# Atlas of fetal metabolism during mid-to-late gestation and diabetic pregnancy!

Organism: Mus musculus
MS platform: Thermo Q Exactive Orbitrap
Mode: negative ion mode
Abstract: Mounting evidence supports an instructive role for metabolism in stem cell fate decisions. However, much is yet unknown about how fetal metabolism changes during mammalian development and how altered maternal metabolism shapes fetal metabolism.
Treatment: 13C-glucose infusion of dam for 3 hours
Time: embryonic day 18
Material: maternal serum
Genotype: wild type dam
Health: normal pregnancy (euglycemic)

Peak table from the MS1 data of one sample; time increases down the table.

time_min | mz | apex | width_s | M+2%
16.43 | 400.8936 | 1.8e5 | 13 | -
16.43 | 334.8740 | 1.6e5 | 22 | -
16.43 | 758.7502 | 1.6e5 | 16 | -
16.43 | 400.8388 | 1.6e5 | 19 | -
16.43 | 844.7199 | 1.5e5 | 32 | -
16.43 | 383.8873 | 1.5e5 | 25 | -
16.43 | 270.9777 | 1.5e5 | 25 | -
16.43 | 362.8897 | 1.4e5 | 16 | -
16.43 | 141.0219 | 1.4e5 | 25 | -
16.43 | 334.8236 | 1.4e5 | 16 | -
16.43 | 184.9374 | 1.3e5 | 32 | -
16.43 | 206.9588 | 1.3e5 | 22 | -
16.43 | 376.9048 | 1.3e5 | 19 | -
16.43 | 205.0055 | 1.2e5 | 29 | -
16.43 | 199.9548 | 1.2e5 | 35 | -
16.43 | 202.9512 | 1.2e5 | 25 | -
16.43 | 613.2953 | 1.2e5 | 29 | -
16.43 | 248.9956 | 1.0e5 | 16 | -
16.43 | 122.9553 | 1.0e5 | 25 | -
16.43 | 666.2775 | 9.8e4 | 29 | -
16.43 | 438.8633 | 9.5e4 | 22 | -
16.43 | 580.3092 | 9.4e4 | 13 | -
16.43 | 168.9715 | 9.3e4 | 29 | -
16.43 | 91.6373 | 8.2e4 | 16 | -
16.43 | 465.8532 | 7.9e4 | 16 | -
16.43 | 970.6769 | 7.9e4 | 16 | -
16.43 | 749.7580 | 7.8e4 | 29 | -
16.43 | 306.9205 | 7.3e4 | 25 | -
16.43 | 180.9246 | 7.0e4 | 25 | -
16.43 | 686.2728 | 6.7e4 | 26 | -
16.43 | 261.9168 | 6.3e4 | 13 | -
16.43 | 83.7239 | 6.3e4 | 22 | -
16.43 | 537.8296 | 6.2e4 | 26 | -
16.43 | 114.9997 | 6.0e4 | 23 | -
16.43 | 272.9691 | 5.2e4 | 16 | -
16.49 | 590.8118 | 2.7e5 | 19 | -
16.49 | 270.9415 | 2.5e5 | 25 | -
16.49 | 652.7864 | 2.5e5 | 22 | -
16.49 | 182.9873 | 2.2e5 | 55 | -
16.49 | 449.8587 | 2.0e5 | 19 | -
16.49 | 190.9535 | 1.8e5 | 32 | -
16.49 | 164.9766 | 1.8e5 | 35 | -
16.49 | 163.9925 | 1.7e5 | 32 | -
16.49 | 310.9339 | 1.6e5 | 35 | -
16.49 | 462.8666 | 1.6e5 | 22 | -
16.49 | 399.8821 | 1.6e5 | 22 | -
16.49 | 165.0130 | 1.3e5 | 28 | -
16.49 | 99.0411 | 9.1e4 | 48 | -
16.49 | 144.9541 | 8.2e4 | 38 | -
16.49 | 560.3135 | 7.8e4 | 32 | -
16.49 | 73.7257 | 7.8e4 | 22 | -
16.49 | 100.2170 | 7.8e4 | 13 | -
16.49 | 158.9871 | 7.6e4 | 22 | -
16.49 | 290.9313 | 7.6e4 | 16 | -
16.49 | 321.9135 | 7.5e4 | 19 | -
16.49 | 149.9769 | 6.3e4 | 22 | -
16.49 | 211.9515 | 6.1e4 | 19 | -
16.49 | 269.9575 | 5.4e4 | 19 | -
16.49 | 89.0412 | 4.7e4 | 39 | -
16.54 | 183.9824 | 3.5e5 | 25 | -
16.54 | 100.9804 | 2.5e5 | 35 | -
16.54 | 294.8850 | 2.4e5 | 25 | -
16.54 | 123.9999 | 2.4e5 | 38 | -
16.54 | 167.0143 | 1.9e5 | 25 | -
16.54 | 389.8753 | 1.9e5 | 22 | -
16.54 | 295.0374 | 1.9e5 | 25 | -
16.54 | 673.7631 | 1.8e5 | 19 | -
16.54 | 166.9484 | 1.8e5 | 29 | -
16.54 | 166.9001 | 1.7e5 | 32 | -
16.54 | 183.0235 | 1.6e5 | 32 | -
16.54 | 207.0291 | 1.5e5 | 25 | -
16.54 | 185.0345 | 1.4e5 | 25 | -
16.54 | 335.0588 | 1.4e5 | 22 | -
16.54 | 162.9517 | 1.2e5 | 56 | -
16.54 | 489.8512 | 1.1e5 | 19 | -
16.54 | 401.0821 | 1.1e5 | 19 | -
16.54 | 296.9179 | 1.0e5 | 19 | -
16.54 | 228.8819 | 9.8e4 | 25 | -
16.54 | 84.9891 | 9.4e4 | 48 | -
16.54 | 166.9847 | 7.6e4 | 22 | -
16.54 | 312.9732 | 7.2e4 | 22 | -
16.54 | 143.9899 | 6.2e4 | 35 | -
16.54 | 166.9257 | 5.6e4 | 25 | -
16.54 | 91.0205 | 5.0e4 | 546 | -
16.60 | 100.9578 | 3.8e5 | 45 | -
16.60 | 228.8955 | 3.8e5 | 32 | -
16.60 | 100.9876 | 3.5e5 | 38 | -
16.60 | 122.9491 | 2.4e5 | 25 | -
16.60 | 668.7605 | 2.3e5 | 13 | -
16.60 | 81.9895 | 2.2e5 | 32 | -
16.60 | 567.7993 | 2.2e5 | 13 | -
16.60 | 946.6594 | 2.1e5 | 13 | -
16.60 | 356.3730 | 2.0e5 | 13 | -
16.60 | 409.3551 | 2.0e5 | 22 | -
16.60 | 166.9342 | 2.0e5 | 32 | -
16.60 | 461.8352 | 1.9e5 | 13 | -
16.60 | 167.0123 | 1.9e5 | 38 | -
16.60 | 122.9468 | 1.6e5 | 32 | -
16.60 | 228.8881 | 1.6e5 | 25 | -
16.60 | 141.0205 | 1.5e5 | 35 | -
16.60 | 100.9710 | 1.5e5 | 38 | -
16.60 | 150.9609 | 1.5e5 | 32 | -
16.60 | 163.0145 | 1.4e5 | 25 | -
16.60 | 188.9013 | 1.3e5 | 29 | -
16.60 | 100.9696 | 1.3e5 | 45 | -
16.60 | 131.9662 | 1.3e5 | 32 | -
16.60 | 180.9592 | 1.2e5 | 29 | -
16.60 | 662.7724 | 1.2e5 | 16 | -
16.60 | 144.9926 | 9.0e4 | 38 | -
16.60 | 144.9559 | 7.1e4 | 25 | -
16.60 | 145.0205 | 6.7e4 | 29 | -
16.65 | 359.8690 | 3.5e5 | 16 | -
16.65 | 856.6699 | 2.7e5 | 13 | -
16.65 | 302.8893 | 2.6e5 | 19 | -
16.65 | 228.8354 | 1.7e5 | 23 | -
16.65 | 469.8213 | 1.6e5 | 13 | -
16.65 | 606.7854 | 1.4e5 | 16 | -
16.65 | 185.0323 | 1.4e5 | 38 | -
16.65 | 478.8404 | 1.3e5 | 16 | -
16.65 | 465.8326 | 1.3e5 | 13 | -
16.65 | 244.9482 | 1.3e5 | 26 | -
16.65 | 122.9753 | 1.2e5 | 38 | -
16.65 | 284.8973 | 1.1e5 | 19 | -
16.65 | 310.8578 | 8.8e4 | 13 | -
16.65 | 311.0225 | 7.4e4 | 13 | -
16.70 | 456.8568 | 3.3e5 | 19 | -
16.70 | 750.7059 | 3.1e5 | 13 | -
16.70 | 391.8411 | 2.8e5 | 16 | -
16.70 | 540.7763 | 2.5e5 | 16 | -
16.70 | 188.9639 | 2.5e5 | 19 | -
16.70 | 766.6796 | 2.0e5 | 16 | -
16.70 | 477.8091 | 1.8e5 | 13 | -
16.70 | 872.6437 | 1.8e5 | 13 | -
16.70 | 622.7593 | 1.7e5 | 16 | -
16.70 | 244.8639 | 1.6e5 | 22 | -
16.70 | 309.8922 | 1.6e5 | 13 | -
16.70 | 518.7941 | 1.4e5 | 13 | -
16.70 | 100.9888 | 1.2e5 | 45 | -
16.70 | 244.8049 | 1.2e5 | 19 | -
16.70 | 160.9632 | 9.6e4 | 65 | -
16.70 | 122.9576 | 8.9e4 | 45 | -
16.70 | 262.9153 | 7.2e4 | 16 | -
16.75 | 594.7439 | 3.6e5 | 16 | -
16.75 | 472.8315 | 3.5e5 | 19 | -
16.75 | 116.9709 | 3.0e5 | 26 | -
16.75 | 138.9587 | 2.7e5 | 26 | -
16.75 | 474.8044 | 2.6e5 | 19 | -
16.75 | 138.9337 | 2.0e5 | 13 | -
16.75 | 782.6536 | 1.9e5 | 16 | -
16.75 | 269.9000 | 1.7e5 | 23 | -
16.75 | 116.9527 | 1.3e5 | 16 | -
16.75 | 412.8300 | 1.1e5 | 13 | -
16.75 | 350.8934 | 1.1e5 | 22 | -
16.75 | 616.7516 | 1.1e5 | 16 | -
16.75 | 415.8351 | 1.1e5 | 16 | -
16.75 | 224.9206 | 9.5e4 | 26 | -
16.75 | 203.9279 | 8.9e4 | 26 | -
16.81 | 440.8006 | 3.2e5 | 16 | -
16.81 | 204.8785 | 3.2e5 | 26 | -
16.81 | 204.9906 | 3.1e5 | 33 | -
16.81 | 138.9829 | 2.7e5 | 33 | -
16.81 | 204.9019 | 2.6e5 | 29 | -
16.81 | 204.9221 | 2.6e5 | 23 | -
16.81 | 158.9486 | 2.4e5 | 36 | -
16.81 | 676.6896 | 2.4e5 | 16 | -
16.81 | 379.8320 | 2.3e5 | 13 | -
16.81 | 204.8319 | 2.2e5 | 26 | -
16.81 | 638.7336 | 2.1e5 | 13 | -
16.81 | 490.7784 | 2.1e5 | 20 | -
16.81 | 375.8429 | 1.9e5 | 26 | -
16.81 | 556.7501 | 1.7e5 | 19 | -
16.81 | 534.7676 | 1.6e5 | 16 | -
16.81 | 138.9450 | 1.6e5 | 23 | -
16.81 | 798.6280 | 1.5e5 | 13 | -
16.81 | 390.8483 | 1.5e5 | 16 | -
16.81 | 494.8138 | 1.5e5 | 16 | -
16.81 | 244.8606 | 1.3e5 | 26 | -
16.81 | 182.9955 | 1.2e5 | 39 | -
16.81 | 182.9212 | 1.1e5 | 20 | -
16.81 | 596.7421 | 9.7e4 | 13 | -
16.81 | 204.8994 | 9.0e4 | 29 | -
16.81 | 180.9870 | 6.8e4 | 30 | -
16.81 | 189.9310 | 6.6e4 | 33 | -
16.81 | 431.8084 | 5.9e4 | 17 | -
16.86 | 504.7538 | 3.1e5 | 26 | -
16.86 | 488.8059 | 2.9e5 | 23 | -
16.86 | 204.8806 | 2.9e5 | 36 | -
16.86 | 116.9240 | 2.8e5 | 36 | -
16.86 | 309.8714 | 2.3e5 | 26 | -
16.86 | 204.9463 | 2.1e5 | 20 | -
16.86 | 428.8036 | 1.9e5 | 20 | -
16.86 | 610.7175 | 1.8e5 | 20 | -
16.86 | 654.7078 | 1.7e5 | 20 | -
16.86 | 510.7873 | 1.6e5 | 20 | -
16.86 | 550.7420 | 1.6e5 | 20 | -
16.86 | 181.9459 | 1.6e5 | 26 | -
16.86 | 692.6629 | 1.4e5 | 20 | -
16.86 | 572.7235 | 1.3e5 | 20 | -
16.86 | 220.8000 | 1.3e5 | 23 | -
16.86 | 163.9352 | 1.3e5 | 33 | -
